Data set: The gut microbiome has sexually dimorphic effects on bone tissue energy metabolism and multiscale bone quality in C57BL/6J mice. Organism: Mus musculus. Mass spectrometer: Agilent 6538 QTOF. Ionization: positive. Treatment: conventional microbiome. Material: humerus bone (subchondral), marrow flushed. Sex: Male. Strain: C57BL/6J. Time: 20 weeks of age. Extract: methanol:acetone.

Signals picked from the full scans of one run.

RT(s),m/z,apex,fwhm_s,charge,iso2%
1064,141.957,4.2e3,7,-,-
1064,126.997,1.5e3,31,-,-
1065,294.896,2.1e3,247,-,-
1065,161.981,1.7e3,29,-,-
1065,381.291,1.7e3,94,-,-
1065,218.915,1.1e3,5,-,-
1067,136.057,3.6e3,125,-,-
1067,198.909,1.9e3,135,-,-
1067,204.884,1.7e3,29,-,-
1068,120.968,4.9e3,33,-,-
1068,158.976,2.2e3,15,-,-
1068,110.970,1.7e3,19,-,-
1068,149.935,1.1e3,12,-,-
1071,120.949,1.7e3,41,-,-
1071,110.956,1.7e3,15,-,-
1072,110.941,3.5e3,45,-,-
1073,142.974,3.4e3,131,-,-
1073,138.097,3.3e3,57,-,-
1075,270.912,1.6e3,63,-,-
1075,112.987,1.3e3,14,-,-
1075,266.954,1.3e3,25,-,-
1075,176.986,1.2e3,35,-,-
1075,126.062,1.1e3,12,-,-
1075,215.083,1.0e3,14,-,-
1076,217.097,3.4e3,26,-,-
1076,226.901,1.8e3,37,-,-
1076,123.027,1.2e3,22,-,-
1078,285.271,2.1e3,22,-,-
1078,106.047,2.0e3,414,-,-
1078,110.056,1.8e3,15,-,-
1078,132.071,1.5e3,10,-,-
1078,137.102,1.4e3,27,-,-
1078,149.042,1.3e3,20,-,-
1078,231.905,1.0e3,12,-,-
1080,217.103,3.5e3,7,-,-
1080,120.078,1.6e3,67,-,-
1082,120.964,6.3e3,20,-,-
1082,285.276,1.9e3,8,-,-
1082,112.046,1.4e3,11,-,-
1082,113.935,1.4e3,15,-,-
1082,191.938,1.4e3,10,-,-
1082,248.893,1.2e3,11,-,-
1082,320.893,1.1e3,15,-,-
1083,99.998,2.3e3,270,-,-
1083,120.903,1.8e3,7,-,-
1083,108.077,1.7e3,19,-,-
1084,100.939,4.0e3,23,-,-
1084,158.959,1.7e3,26,-,-
1084,193.923,1.4e3,12,-,-
1084,193.991,1.4e3,8,-,-
1086,132.063,1.6e3,34,-,-
1086,134.891,1.6e3,14,-,-
1087,240.953,2.5e3,158,-,-
1087,178.024,1.8e3,45,-,-
1087,143.995,1.5e3,7,-,-
1087,214.136,1.3e3,16,-,-
1087,114.914,1.3e3,14,-,-
1087,276.886,1.1e3,26,-,-
1087,142.945,1.0e3,14,-,-
1088,168.933,3.1e3,165,-,-
1088,111.011,1.3e3,16,-,-
1090,102.053,1.5e3,44,-,-
1090,215.119,1.2e3,8,-,-
1091,111.943,1.8e3,26,-,-
1091,100.074,1.3e3,11,-,-
1091,1543.935,1.2e3,34,-,-
1093,141.953,6.5e3,31,-,-
1093,110.974,1.6e3,8,-,-
1094,201.883,2.2e3,165,-,-
1094,132.099,1.7e3,80,-,-
1094,105.008,1.3e3,52,-,-
1094,205.905,1.1e3,12,-,-
1095,217.103,3.2e3,8,-,-
1095,126.961,2.0e3,22,-,-
1095,124.036,1.0e3,10,-,-
1097,220.932,2.1e3,18,-,-
1097,106.062,1.4e3,75,-,-
1097,150.933,1.3e3,15,-,-
1098,192.937,4.9e3,229,-,-
1098,111.940,2.3e3,20,-,-
1098,149.905,1.6e3,15,-,-
1101,285.271,2.0e3,23,-,-
1102,124.963,4.4e3,256,-,-
1102,102.937,3.8e3,180,-,-
1102,130.982,1.6e3,11,-,-
1102,133.908,1.3e3,10,-,-
1102,145.925,1.3e3,12,-,-
1102,110.056,1.3e3,15,-,-
1102,125.960,1.2e3,12,-,-
1102,159.965,9.4e2,12,-,-
1103,161.977,2.2e3,94,-,-
1103,425.210,1.2e3,30,-,-
1105,110.956,2.7e3,26,-,-
1105,125.984,2.1e3,204,-,-
1105,113.939,1.6e3,14,-,-
1105,270.912,1.4e3,8,-,-
1106,118.907,2.9e3,177,-,-
1106,226.901,1.8e3,15,-,-
1106,1521.970,1.1e3,14,-,-
1106,132.071,1.1e3,5,-,-
1108,102.951,2.5e3,114,-,-
1108,301.134,2.0e3,76,-,-
1108,1521.952,1.4e3,219,-,-
1109,116.951,1.3e3,15,-,-
1109,150.929,1.3e3,18,-,-
1110,166.936,3.3e3,82,-,-
1110,305.239,1.4e3,41,-,-
1110,305.148,1.2e3,7,-,-
1112,239.234,1.0e3,18,-,-
1113,172.856,2.0e3,18,-,-
1113,143.995,1.7e3,29,-,-
1113,1259.942,1.2e3,12,-,-
1116,217.103,3.2e3,20,-,-
1116,158.946,2.7e3,133,-,-
1116,270.912,1.4e3,10,-,-
1116,231.905,1.4e3,14,-,-
1116,130.155,1.4e3,25,-,-
1117,158.972,2.6e3,29,-,-
1117,226.906,1.8e3,5,-,-
1117,120.952,1.5e3,16,-,-
1118,150.912,2.2e3,159,-,-
1118,142.958,1.4e3,23,-,-
1118,193.923,1.4e3,33,-,-
1120,122.946,6.0e3,203,-,-
1120,193.991,1.7e3,61,-,-
1121,102.053,1.5e3,26,-,-
1121,204.889,1.4e3,8,-,-
1123,111.965,1.9e3,71,-,-
1123,105.940,1.8e3,30,-,-
1123,266.954,1.3e3,35,-,-
1124,152.901,1.9e3,90,-,-
1124,243.936,1.5e3,16,-,-
1124,198.924,1.0e3,8,-,-
1125,137.962,3.2e3,184,-,-
1125,132.099,2.7e3,15,-,-
1125,285.276,1.9e3,12,-,-
1125,132.071,1.1e3,10,-,-
1125,369.345,1.1e3,18,-,-
1127,230.884,4.6e3,133,-,-
1127,120.949,1.7e3,11,-,-
1127,133.004,1.3e3,10,-,-
1128,158.972,2.9e3,23,-,-
1128,204.884,2.0e3,7,-,-
1128,208.906,2.0e3,45,-,-
1128,172.856,1.8e3,15,-,-
1128,150.929,1.8e3,22,-,-
1128,111.011,1.4e3,59,-,-
1129,120.964,7.7e3,15,-,-
1129,131.927,7.7e3,191,-,-
1129,1559.910,1.4e3,317,-,-
1131,111.940,2.3e3,11,-,-
1131,114.985,1.3e3,26,-,-
1132,120.952,2.0e3,7,-,-
1132,113.939,1.7e3,45,-,-
1133,120.968,7.8e3,44,-,-
1133,285.271,2.0e3,26,-,-
1135,126.062,1.9e3,14,-,-
1136,176.986,1.2e3,8,-,-
1136,248.893,9.7e2,10,-,-
1137,178.024,2.3e3,22,-,-
1139,110.941,6.0e3,151,-,-
1139,123.007,2.7e3,204,-,-
1139,149.905,1.8e3,11,-,-
1140,181.981,6.4e3,219,-,-
1140,134.988,2.0e3,22,-,-
1140,132.099,1.2e3,14,-,-
1140,156.957,1.2e3,14,-,-
1140,369.345,1.1e3,15,-,-
1142,141.953,9.2e3,46,1,-
1142,120.964,6.7e3,14,-,-
1142,240.958,2.3e3,14,-,-
1142,162.903,1.4e3,12,-,-
1143,116.973,4.6e3,151,-,-
1143,116.992,3.0e3,155,-,-
1143,175.915,2.2e3,104,-,-
1143,134.891,1.8e3,78,-,-
1143,123.027,1.5e3,102,-,-
1144,133.908,2.0e3,63,-,-
1144,191.938,1.8e3,65,-,-
1146,107.947,8.5e3,151,-,-
1146,115.975,3.6e3,154,-,-
1146,133.924,2.9e3,153,-,-
1146,1221.975,2.2e3,237,-,-
1146,220.932,1.8e3,116,-,-
1146,204.884,1.5e3,16,-,-
1147,140.956,9.0e3,278,-,-
1147,246.857,2.9e3,78,-,-
1147,158.959,2.1e3,108,-,-
1147,193.928,2.0e3,26,-,-
1150,100.074,1.6e3,12,-,-
1151,149.905,1.9e3,15,-,-
1151,226.901,1.7e3,22,-,-
1152,138.097,2.5e3,23,-,-
1152,143.995,1.8e3,37,-,-
1152,120.078,1.7e3,15,-,-
1152,120.949,1.7e3,18,-,-
1152,111.965,1.7e3,23,-,-
1152,116.958,1.6e3,15,-,-
1152,153.000,1.4e3,27,-,-
1152,116.947,1.2e3,18,-,-
